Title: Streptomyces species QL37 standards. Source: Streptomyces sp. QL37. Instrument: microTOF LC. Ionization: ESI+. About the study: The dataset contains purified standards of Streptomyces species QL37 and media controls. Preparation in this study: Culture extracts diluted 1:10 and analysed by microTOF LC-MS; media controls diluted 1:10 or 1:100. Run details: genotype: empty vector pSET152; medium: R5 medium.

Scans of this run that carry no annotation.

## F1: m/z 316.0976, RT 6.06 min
316.096  100%
273.081  26%
290.116  21%
291.105  13%
274.085  8%
275.086  6%
304.073  6%
248.080  5%
245.088  4%
302.060  4%
301.096  3%
109.093  3%
237.138  3%
288.098  3%
286.091  3%
261.119  3%
287.096  2%
247.099  2%

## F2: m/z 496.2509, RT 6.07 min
369.127  100%
411.171  68%
327.082  54%
370.132  44%
493.348  35%
412.169  32%
453.225  30%
454.219  18%
328.091  17%
440.196  17%
437.373  15%
299.261  14%
494.363  13%
109.091  12%
493.222  11%
462.252  11%
95.083  10%
183.057  9%
287.103  9%
413.178  9%

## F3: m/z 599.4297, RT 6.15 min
599.430  100%
547.363  5%
333.169  3%
499.338  1%
316.103  1%
597.414  1%
259.172  1%
548.361  1%
543.354  1%
501.356  1%
223.098  1%
317.090  1%
555.436  1%
334.174  1%
377.194  1%

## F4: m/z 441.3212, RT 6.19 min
125.022  100%
153.018  44%
439.354  32%
438.363  22%
171.028  18%
126.029  8%
97.023  6%
437.346  6%
198.110  5%
311.228  5%
322.339  4%
422.154  4%
303.318  4%
229.154  4%
100.080  3%
102.089  3%
121.088  3%
253.150  3%
282.327  3%

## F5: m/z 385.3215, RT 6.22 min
382.281  100%
385.318  95%
126.037  76%
383.295  74%
127.039  21%
341.206  18%
173.071  16%
333.280  14%
95.091  9%
186.080  9%
382.456  5%
279.085  4%

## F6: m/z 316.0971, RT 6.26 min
316.097  100%
273.085  14%
290.117  12%
274.087  5%
288.103  5%
291.112  4%
260.104  4%
303.077  4%
301.088  3%
314.234  3%
302.071  3%
218.094  2%
275.180  2%
243.093  2%
289.092  2%
247.108  2%
313.221  2%
275.098  2%
259.086  2%
241.114  2%
276.081  2%
246.109  2%
272.088  2%
271.105  1%

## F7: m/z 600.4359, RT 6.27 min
600.431  100%
597.408  15%
333.167  10%
598.420  9%
547.351  6%
315.120  6%
334.166  4%
401.227  4%
431.245  4%
499.342  4%
355.266  4%
173.159  3%
313.276  3%
545.353  3%
543.371  3%
125.130  2%
459.280  2%
258.151  2%
299.258  2%
470.369  2%
259.164  2%
309.233  2%
300.258  2%
341.278  2%
356.252  2%
489.362  2%
596.395  2%
339.287  2%
372.250  2%
583.453  2%
227.156  2%
429.281  2%
546.343  2%
357.264  2%
223.122  2%
272.201  2%

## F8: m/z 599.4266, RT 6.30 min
599.428  100%
597.411  12%
333.168  11%
315.120  3%
334.167  3%
547.364  3%
259.170  2%
543.353  2%
267.266  2%
316.120  1%
555.435  1%
417.218  1%
331.145  1%
128.135  1%
193.084  1%
499.334  1%
261.090  1%
418.228  1%
401.246  1%
545.346  1%
299.267  1%
364.229  1%
393.153  1%
570.407  1%
596.396  1%
268.282  1%
489.347  1%
274.218  1%
311.197  1%
317.095  1%
277.079  1%
292.105  1%
541.362  1%
488.319  1%
335.170  1%
514.326  1%

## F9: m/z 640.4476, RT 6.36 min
640.442  100%
638.498  2%
345.113  1%
343.225  1%
623.392  1%
387.297  1%
638.762  1%
261.133  1%
543.374  1%
637.483  1%
319.321  1%
633.955  1%
487.319  1%
505.375  1%
622.409  1%
313.077  1%
600.704  1%
373.104  1%
343.113  1%
195.050  1%
268.291  1%
327.282  1%
173.149  1%
269.088  1%
279.163  1%
561.375  1%
429.299  1%
321.125  1%

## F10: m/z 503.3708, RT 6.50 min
501.327  100%
457.284  70%
458.264  49%
499.390  42%
147.111  32%
291.100  32%

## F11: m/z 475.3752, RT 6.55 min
475.376  100%
473.319  23%
472.324  7%
267.152  5%
471.316  4%

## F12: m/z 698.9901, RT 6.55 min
698.991  100%
697.463  2%

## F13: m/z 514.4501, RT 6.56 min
512.498  100%
283.266  70%
256.268  60%
257.269  40%
284.268  39%
255.225  21%
228.237  20%
453.124  20%
469.319  19%
145.016  14%

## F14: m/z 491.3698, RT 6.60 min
491.372  100%
489.386  31%
220.135  6%
488.368  6%
237.123  4%

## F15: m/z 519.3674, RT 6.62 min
517.385  100%
516.348  27%
515.350  15%
309.124  7%
265.111  7%
201.084  6%
367.773  6%

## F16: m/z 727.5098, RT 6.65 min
727.511  100%
343.094  1%
725.413  1%
405.303  1%
685.444  1%
173.158  1%
347.280  1%
369.257  1%
406.289  1%

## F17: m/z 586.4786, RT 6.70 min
586.476  100%
475.375  22%
583.435  5%
476.373  5%
584.444  4%
514.393  4%
334.189  3%
541.456  3%
515.390  2%
335.183  2%
444.351  2%
513.377  2%
333.171  2%
570.461  2%
510.376  1%
500.376  1%
528.404  1%
185.081  1%
197.068  1%
531.362  1%
509.364  1%
239.091  1%
516.400  1%
527.447  1%
582.875  1%
445.359  1%
522.245  1%
545.484  1%
571.451  1%

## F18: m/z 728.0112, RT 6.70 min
728.013  100%
726.163  20%
726.496  11%
343.091  5%
725.415  5%
685.437  5%
570.367  4%
621.408  4%
453.799  4%
686.456  4%
124.096  3%
215.158  3%
388.240  3%
725.001  3%
239.085  3%
405.309  3%
605.407  3%
610.933  3%
563.418  3%
620.056  3%
447.292  3%
533.072  3%
722.477  3%
445.296  3%
633.731  3%
289.681  3%
94.068  3%
633.410  3%
682.461  3%
242.112  3%
136.078  2%
724.749  2%
659.125  2%
656.938  2%
607.415  2%
165.100  2%

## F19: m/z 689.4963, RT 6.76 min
629.475  100%
541.460  79%
689.496  70%
630.482  38%
585.482  36%
542.461  35%
529.388  30%
586.482  27%
557.434  10%
687.503  9%
471.407  8%
543.475  8%
501.382  7%
531.407  6%
530.393  6%
648.401  6%
445.311  5%
547.357  5%
473.390  5%
195.100  5%
603.443  5%
686.472  5%
517.456  5%
571.440  5%
628.494  5%
631.475  5%
685.458  5%
316.092  5%
477.384  4%
387.275  4%

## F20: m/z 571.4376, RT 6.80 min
571.436  100%
515.372  25%
486.372  12%
516.374  8%
471.349  8%
568.563  6%
487.374  5%
311.301  4%
312.318  4%
499.345  3%
472.355  3%
477.396  3%
319.150  3%
569.427  3%
231.104  2%
246.127  2%
283.256  2%
510.353  2%
284.292  2%
556.479  2%
517.378  2%
568.448  2%
403.314  2%
488.371  1%
529.463  1%
234.083  1%
514.358  1%
500.346  1%
569.560  1%
567.430  1%
320.149  1%
379.339  1%
473.343  1%
119.084  1%
543.441  1%
273.133  1%

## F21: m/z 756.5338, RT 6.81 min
756.533  100%
753.515  33%
754.521  20%
585.455  3%
497.277  3%
173.154  2%
753.054  2%
369.268  2%
311.203  2%
591.480  2%
754.286  2%
707.768  2%
718.691  2%
387.275  1%
750.093  1%
487.340  1%
691.483  1%
706.819  1%
196.144  1%
285.251  1%
424.279  1%
231.186  1%
596.488  1%
590.399  1%
665.452  1%
109.112  1%
592.367  1%
698.330  1%
115.102  1%
563.401  1%

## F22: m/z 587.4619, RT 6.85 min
587.465  100%
585.448  84%
529.386  6%
489.390  3%
528.376  2%
531.373  2%
335.183  2%

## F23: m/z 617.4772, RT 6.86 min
617.472  100%
573.346  8%
541.457  7%
365.185  7%
615.472  6%
540.050  6%
266.112  5%
542.438  5%
201.155  5%
263.125  5%
501.401  4%
212.920  4%
455.969  3%
486.369  3%
393.955  3%
525.392  3%

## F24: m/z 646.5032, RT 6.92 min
557.417  100%
517.454  79%
539.420  73%
643.495  53%
644.435  52%
514.425  49%
505.359  47%
149.091  42%
277.183  41%

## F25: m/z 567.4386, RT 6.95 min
567.437  100%
311.297  12%
283.267  11%
284.289  9%
514.385  4%
310.315  4%
209.114  4%
312.330  4%
515.379  3%
425.275  3%
510.368  2%
299.305  2%
298.274  2%
565.354  2%
282.285  2%
453.313  2%
511.380  2%
102.080  2%
503.437  2%

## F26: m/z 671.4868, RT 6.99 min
517.461  100%
585.446  98%
567.439  53%
518.464  33%
586.450  33%
568.441  29%
671.481  22%
611.469  14%
627.459  14%
539.440  11%
541.459  10%
669.434  9%
612.468  8%
540.445  8%
519.466  8%
529.393  7%
257.146  7%
669.948  7%
587.459  6%
265.185  5%
628.460  4%
573.462  4%
569.452  4%
667.796  4%
483.372  3%
149.091  3%
461.392  3%
191.109  3%
258.145  3%
315.156  3%
668.126  3%
511.385  3%
545.463  3%
219.177  2%
471.308  2%
555.407  2%

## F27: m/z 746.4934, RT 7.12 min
495.264  100%
551.330  69%
552.330  35%
439.202  33%
496.269  27%
607.392  25%
608.391  17%
383.140  9%
440.202  7%
553.328  6%
663.456  4%
384.141  4%
497.266  4%
664.453  3%
327.078  3%
147.118  2%
665.444  2%
441.214  2%

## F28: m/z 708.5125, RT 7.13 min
495.264  100%
551.331  78%
552.336  41%
607.395  41%
496.270  38%
439.199  29%
608.401  16%
383.135  16%
663.459  13%
440.208  10%
327.091  10%
609.399  6%
664.463  6%
441.215  5%
251.054  4%
683.976  4%
497.275  4%
363.181  3%
384.149  3%
705.464  3%
553.340  2%

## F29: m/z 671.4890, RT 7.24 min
585.452  100%
567.442  40%
586.454  37%
671.491  30%
627.463  21%
568.442  19%
517.461  12%
628.466  10%
541.463  8%
587.457  6%
257.153  5%
518.468  4%
611.471  4%
542.464  4%
569.444  4%
511.378  3%
149.096  2%

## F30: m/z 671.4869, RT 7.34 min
257.153  100%
567.436  68%
511.376  49%
568.443  47%
585.452  39%
611.464  36%
483.378  26%
258.155  24%
512.377  24%
612.471  19%
555.405  19%
586.450  18%
671.486  17%
517.465  16%
553.420  15%
569.448  13%
484.392  11%
627.464  11%
669.434  10%
499.344  9%
518.467  7%
554.428  7%
556.410  6%
243.104  6%
628.458  6%
669.931  5%
513.381  5%
500.346  5%
539.441  5%
613.482  4%
541.454  4%
149.096  4%
477.399  4%
570.454  4%
587.460  4%
225.107  4%

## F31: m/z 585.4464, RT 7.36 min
585.448  100%
541.456  20%
542.465  7%
557.440  2%
539.444  1%
333.160  1%
543.473  1%
583.375  1%
558.464  1%
582.874  1%
565.383  1%
582.377  1%
266.183  1%
517.464  1%

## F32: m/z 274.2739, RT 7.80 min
274.278  100%
256.256  18%

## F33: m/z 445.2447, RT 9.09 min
445.248  100%
399.233  45%
443.313  17%
400.230  8%

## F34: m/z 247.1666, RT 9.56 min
124.084  100%
148.084  11%
125.086  10%
107.056  8%
165.114  5%
